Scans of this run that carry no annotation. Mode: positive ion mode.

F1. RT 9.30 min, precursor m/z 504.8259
{"peaks": [[144.0783,115],[166.0900,107],[504.8258,999]]}

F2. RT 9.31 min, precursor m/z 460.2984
{"peaks": [[133.0842,110],[144.0765,74],[166.0849,41],[177.1095,76],[221.1290,41],[333.1836,76],[377.2127,44],[419.2201,43],[421.2330,46],[457.7864,56],[460.2956,999]]}

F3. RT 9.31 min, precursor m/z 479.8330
{"peaks": [[133.0849,999],[144.0775,398],[166.0887,373],[177.1101,543],[221.1330,278],[283.1704,193],[289.1607,253],[333.1820,269],[375.1971,359],[377.2076,198],[413.2873,193]]}

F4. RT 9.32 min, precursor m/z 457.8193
{"peaks": [[133.0854,999],[144.0766,447],[177.1105,438],[221.1313,343],[289.1593,381],[333.1819,565],[375.1946,330],[377.2120,414],[419.2247,244],[437.2386,715]]}

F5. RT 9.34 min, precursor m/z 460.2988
{"peaks": [[133.0875,69],[177.1107,67],[437.2321,71],[457.3480,94],[460.2979,999]]}

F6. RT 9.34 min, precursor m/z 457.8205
{"peaks": [[102.0698,473],[133.0864,895],[144.0743,930],[177.1073,964],[207.0529,466],[333.1812,403],[377.2086,999],[421.2435,359],[437.2315,337]]}

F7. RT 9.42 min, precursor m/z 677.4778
{"peaks": [[133.0854,13],[677.4794,999]]}

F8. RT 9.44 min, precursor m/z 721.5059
{"peaks": [[718.5529,6],[721.5056,999]]}

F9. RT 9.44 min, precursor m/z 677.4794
{"peaks": [[677.4794,999]]}

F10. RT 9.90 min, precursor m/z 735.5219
{"peaks": [[133.0840,26],[735.5196,999]]}

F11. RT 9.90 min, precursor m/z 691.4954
{"peaks": [[691.4951,999]]}

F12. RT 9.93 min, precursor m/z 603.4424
{"peaks": [[603.4424,999]]}

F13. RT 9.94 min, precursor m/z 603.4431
{"peaks": [[603.4437,999]]}

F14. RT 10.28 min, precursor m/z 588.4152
{"peaks": [[587.3190,39],[587.4107,999],[588.4165,399]]}

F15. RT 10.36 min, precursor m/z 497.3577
{"peaks": [[171.1356,171],[283.2609,149],[379.2569,263],[381.2751,999],[382.2763,240],[423.2797,354],[424.2902,145],[439.3128,153],[497.3574,183]]}

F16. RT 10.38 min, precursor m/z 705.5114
{"peaks": [[133.0838,32],[705.5092,999]]}

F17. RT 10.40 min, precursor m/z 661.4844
{"peaks": [[133.0862,10],[661.4835,999]]}

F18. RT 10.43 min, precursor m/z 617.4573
{"peaks": [[617.4574,999]]}

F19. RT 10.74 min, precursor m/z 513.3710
{"peaks": [[511.4047,50],[513.3726,999]]}

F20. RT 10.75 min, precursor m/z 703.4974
{"peaks": [[133.0847,55],[703.4890,999]]}

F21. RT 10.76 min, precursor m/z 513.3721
{"peaks": [[511.3809,54],[513.3727,999]]}

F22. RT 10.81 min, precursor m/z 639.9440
{"peaks": [[133.0841,999],[144.0750,475],[166.0881,303],[177.1100,446],[188.1006,601],[377.2145,290]]}

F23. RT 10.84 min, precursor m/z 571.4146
{"peaks": [[571.4152,999]]}

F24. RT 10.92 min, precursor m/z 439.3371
{"peaks": [[380.3805,43],[439.3352,999]]}

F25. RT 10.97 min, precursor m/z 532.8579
{"peaks": [[133.0867,92],[144.0761,140],[177.1114,93],[532.8555,999]]}

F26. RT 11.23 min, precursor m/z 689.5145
{"peaks": [[689.5155,999]]}

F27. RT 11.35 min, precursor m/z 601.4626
{"peaks": [[599.4487,38],[601.4623,999]]}

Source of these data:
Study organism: Homo sapiens
Mass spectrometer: maXis
Preparation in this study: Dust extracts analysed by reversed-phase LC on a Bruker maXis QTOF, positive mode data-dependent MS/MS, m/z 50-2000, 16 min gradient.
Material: child mattress dust
Health: no asthma
Project: Mattress Dust
Repository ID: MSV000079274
